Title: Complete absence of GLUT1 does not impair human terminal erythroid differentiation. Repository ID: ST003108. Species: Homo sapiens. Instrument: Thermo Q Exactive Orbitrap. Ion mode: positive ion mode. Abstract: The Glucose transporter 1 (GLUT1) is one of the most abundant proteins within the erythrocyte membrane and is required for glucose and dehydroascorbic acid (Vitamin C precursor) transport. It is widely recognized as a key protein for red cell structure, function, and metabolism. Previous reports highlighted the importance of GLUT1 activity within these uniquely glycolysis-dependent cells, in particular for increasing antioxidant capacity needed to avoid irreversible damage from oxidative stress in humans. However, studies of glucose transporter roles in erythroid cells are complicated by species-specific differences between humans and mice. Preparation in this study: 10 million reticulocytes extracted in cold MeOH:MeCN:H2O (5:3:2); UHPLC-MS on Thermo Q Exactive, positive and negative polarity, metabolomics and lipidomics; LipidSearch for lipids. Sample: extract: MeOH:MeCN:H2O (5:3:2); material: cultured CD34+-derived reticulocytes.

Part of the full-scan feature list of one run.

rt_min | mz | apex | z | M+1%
0.96 | 118.050 | 2.4e4 | - | -
0.96 | 73.029 | 1.3e4 | - | -
0.96 | 322.106 | 1.0e4 | - | -
0.96 | 152.047 | 9.6e3 | - | -
0.98 | 99.056 | 1.2e5 | - | -
0.98 | 101.071 | 5.2e4 | - | -
0.98 | 159.138 | 2.8e4 | - | -
0.98 | 136.022 | 2.5e4 | - | -
0.98 | 366.133 | 2.4e4 | - | -
0.98 | 72.069 | 2.3e4 | - | -
0.98 | 103.076 | 2.1e4 | - | -
0.98 | 197.103 | 1.6e4 | - | -
0.98 | 131.070 | 1.6e4 | - | -
0.98 | 97.040 | 1.3e4 | - | -
0.98 | 322.077 | 1.2e4 | - | -
0.98 | 138.066 | 9.5e3 | - | -
0.98 | 520.139 | 9.4e3 | - | -
0.98 | 362.985 | 8.9e3 | - | -
0.99 | 380.112 | 2.3e5 | 1 | 14
0.99 | 131.082 | 4.5e4 | - | -
0.99 | 100.064 | 3.3e4 | - | -
0.99 | 231.072 | 2.3e4 | - | -
0.99 | 402.094 | 2.2e4 | - | -
0.99 | 101.024 | 1.8e4 | - | -
0.99 | 238.130 | 1.8e4 | - | -
0.99 | 593.157 | 9.3e3 | - | -
1.00 | 188.067 | 2.5e4 | - | -
1.00 | 85.040 | 2.3e4 | - | -
1.00 | 126.103 | 2.1e4 | - | -
1.00 | 96.056 | 1.4e4 | - | -
1.00 | 606.084 | 1.1e4 | - | -
1.00 | 249.054 | 1.1e4 | - | -
1.00 | 137.082 | 1.1e4 | - | -
1.00 | 743.194 | 1.0e4 | - | -
1.01 | 91.058 | 1.2e4 | - | -
1.02 | 86.097 | 1.9e5 | - | -
1.02 | 392.112 | 4.1e4 | - | -
1.02 | 99.014 | 3.9e4 | - | -
1.02 | 90.948 | 9.4e3 | - | -
1.02 | 260.197 | 9.6e4 | 1 | 13
1.02 | 375.224 | 5.4e4 | 1 | 19
1.02 | 165.113 | 4.0e4 | - | -
1.02 | 147.113 | 2.6e4 | - | -
1.02 | 630.071 | 2.2e4 | - | -
1.02 | 85.085 | 1.2e4 | - | -
1.03 | 201.123 | 2.0e4 | - | -
1.03 | 103.087 | 1.1e4 | - | -
1.04 | 99.014 | 4.5e4 | - | -
1.04 | 245.099 | 2.2e4 | - | -
1.04 | 225.043 | 1.4e4 | - | -
1.04 | 87.100 | 1.2e4 | - | -
1.04 | 100.933 | 1.1e4 | - | -
1.04 | 87.506 | 1.1e4 | - | -
1.04 | 269.284 | 1.0e4 | - | -
1.04 | 234.933 | 8.9e3 | - | -
1.04 | 508.188 | 8.7e3 | - | -
1.06 | 84.082 | 1.3e5 | - | -
1.06 | 215.139 | 1.1e5 | 1 | 12
1.06 | 217.066 | 1.0e4 | - | -
1.06 | 122.060 | 7.3e3 | - | -
1.07 | 135.102 | 9.8e3 | - | -
1.07 | 140.071 | 7.9e3 | - | -
1.08 | 137.964 | 2.5e4 | - | -
1.08 | 129.055 | 1.1e4 | - | -
1.08 | 299.079 | 1.0e4 | - | -
1.08 | 70.515 | 1.0e4 | - | -
1.08 | 163.075 | 9.6e3 | - | -
1.08 | 107.071 | 8.0e3 | - | -
1.08 | 73.066 | 1.4e5 | - | -
1.08 | 204.087 | 4.4e4 | - | -
1.08 | 189.052 | 3.1e4 | - | -
1.08 | 172.097 | 2.1e4 | - | -
1.08 | 170.096 | 1.9e4 | - | -
1.08 | 609.092 | 1.4e4 | - | -
1.08 | 149.953 | 1.4e4 | - | -
1.08 | 102.100 | 1.3e4 | - | -
1.08 | 117.091 | 1.2e4 | - | -
1.08 | 307.122 | 1.1e4 | - | -
1.08 | 142.086 | 9.3e3 | - | -
1.08 | 124.059 | 7.8e3 | - | -
1.08 | 208.982 | 7.8e3 | - | -
1.09 | 75.027 | 4.2e4 | - | -
1.09 | 111.092 | 2.7e4 | - | -
1.09 | 202.107 | 1.4e4 | - | -
1.09 | 128.118 | 8.9e3 | - | -
1.09 | 121.029 | 8.1e3 | - | -
1.10 | 85.077 | 1.3e5 | - | -
1.10 | 96.515 | 2.1e4 | - | -
1.10 | 93.037 | 1.2e4 | - | -
1.10 | 82.066 | 1.0e4 | - | -
1.10 | 232.980 | 9.8e3 | - | -
1.10 | 103.040 | 8.3e3 | - | -
1.10 | 197.154 | 8.2e3 | - | -
1.11 | 87.005 | 2.3e5 | - | -
1.11 | 116.053 | 7.2e4 | - | -
1.11 | 133.086 | 2.2e4 | - | -
1.11 | 216.626 | 1.4e4 | - | -
1.12 | 89.060 | 9.6e4 | - | -
1.12 | 196.154 | 7.3e4 | - | -
1.12 | 168.123 | 5.4e4 | - | -
1.12 | 162.058 | 3.2e4 | - | -
1.12 | 157.083 | 2.0e4 | - | -
1.12 | 87.506 | 1.2e4 | - | -
1.13 | 410.159 | 1.1e5 | 1 | 17
1.13 | 608.088 | 5.7e4 | - | -
1.13 | 399.347 | 1.6e4 | - | -
1.13 | 167.071 | 9.3e3 | - | -
1.13 | 91.028 | 8.8e3 | - | -
1.14 | 141.066 | 8.1e3 | - | -
1.15 | 101.509 | 1.2e4 | - | -
1.15 | 71.086 | 1.2e4 | - | -
1.15 | 116.977 | 9.9e3 | - | -
1.15 | 162.076 | 8.4e3 | - | -
1.15 | 447.117 | 7.8e3 | - | -
1.15 | 331.284 | 1.7e4 | - | -
1.15 | 150.027 | 1.6e4 | - | -
1.15 | 239.237 | 9.9e3 | - | -
1.15 | 659.834 | 9.3e3 | - | -
1.15 | 97.992 | 8.2e3 | - | -
1.16 | 87.005 | 2.3e5 | - | -
1.16 | 121.972 | 3.5e4 | - | -
1.16 | 83.537 | 2.5e4 | - | -
1.16 | 145.035 | 1.5e4 | - | -
1.16 | 128.971 | 1.3e4 | - | -
1.16 | 172.152 | 1.2e4 | - | -
1.16 | 584.088 | 1.1e4 | - | -
1.16 | 520.139 | 1.0e4 | - | -
1.17 | 122.020 | 2.0e4 | - | -
1.17 | 151.148 | 8.1e3 | - | -
1.18 | 112.956 | 2.2e4 | - | -
1.18 | 392.148 | 1.0e4 | - | -
1.19 | 70.013 | 1.5e5 | - | -
1.19 | 125.986 | 1.2e5 | - | -
1.19 | 405.009 | 4.8e4 | - | -
1.19 | 99.014 | 4.4e4 | - | -
1.19 | 149.967 | 1.5e4 | - | -
1.19 | 87.506 | 1.3e4 | - | -
1.19 | 444.031 | 1.2e4 | - | -
1.19 | 213.148 | 9.1e3 | - | -
1.19 | 146.980 | 8.3e3 | - | -
1.20 | 283.263 | 2.1e4 | - | -
1.20 | 436.342 | 1.9e4 | - | -
1.20 | 190.993 | 1.9e4 | - | -
1.20 | 125.964 | 1.9e4 | - | -
1.20 | 168.066 | 1.1e4 | - | -
1.20 | 589.044 | 9.9e3 | - | -
1.20 | 112.007 | 9.3e3 | - | -
1.20 | 111.010 | 7.4e3 | - | -
1.20 | 252.944 | 6.4e3 | - | -
1.21 | 71.030 | 7.2e4 | - | -
1.21 | 297.082 | 6.3e4 | - | -
1.21 | 424.138 | 4.4e4 | - | -
1.21 | 82.015 | 3.2e4 | - | -
1.21 | 151.035 | 2.7e4 | - | -
1.21 | 245.629 | 2.7e4 | - | -
1.21 | 741.194 | 1.7e4 | - | -
1.21 | 610.184 | 1.6e4 | 1 | 58
1.21 | 107.951 | 1.5e4 | - | -
1.21 | 446.120 | 1.4e4 | - | -
1.21 | 234.956 | 8.1e3 | - | -
1.21 | 143.997 | 2.0e4 | - | -
1.21 | 758.221 | 1.5e4 | 1 | 76
1.21 | 299.062 | 1.4e4 | - | -
1.21 | 508.188 | 1.3e4 | - | -
1.21 | 213.923 | 1.2e4 | - | -
1.21 | 128.107 | 1.1e4 | - | -
1.21 | 555.176 | 9.7e3 | - | -
1.22 | 97.969 | 3.7e4 | - | -
1.22 | 102.014 | 3.3e4 | - | -
1.22 | 138.986 | 3.3e4 | - | -
1.22 | 86.007 | 1.9e4 | - | -
1.22 | 702.213 | 1.7e4 | - | -
1.22 | 186.076 | 1.4e4 | - | -
1.22 | 125.003 | 1.3e4 | - | -
1.22 | 122.097 | 7.9e3 | - | -
1.23 | 159.969 | 1.4e5 | - | -
1.23 | 110.009 | 5.9e4 | - | -
1.23 | 128.019 | 5.0e4 | - | -
1.23 | 139.963 | 4.6e4 | - | -
1.23 | 72.938 | 4.2e4 | - | -
1.23 | 140.951 | 3.8e4 | - | -
1.23 | 132.004 | 2.0e4 | - | -
1.23 | 142.959 | 1.9e4 | - | -
1.23 | 100.025 | 1.8e4 | - | -
1.23 | 413.266 | 1.6e4 | - | -
1.23 | 87.506 | 1.5e4 | - | -
1.23 | 121.966 | 1.3e4 | - | -
1.23 | 229.180 | 1.0e4 | - | -
1.23 | 225.016 | 8.3e3 | - | -
1.23 | 186.185 | 7.0e3 | - | -
1.24 | 130.967 | 1.6e5 | - | -
1.24 | 148.977 | 5.6e4 | - | -
1.24 | 155.974 | 3.0e4 | - | -
1.24 | 345.893 | 1.4e4 | - | -
1.24 | 207.985 | 1.4e4 | - | -
1.24 | 301.141 | 1.3e4 | - | -
1.24 | 150.014 | 1.2e4 | - | -
1.24 | 537.166 | 1.2e4 | - | -
1.24 | 684.202 | 1.0e4 | - | -
1.24 | 115.039 | 9.4e3 | - | -
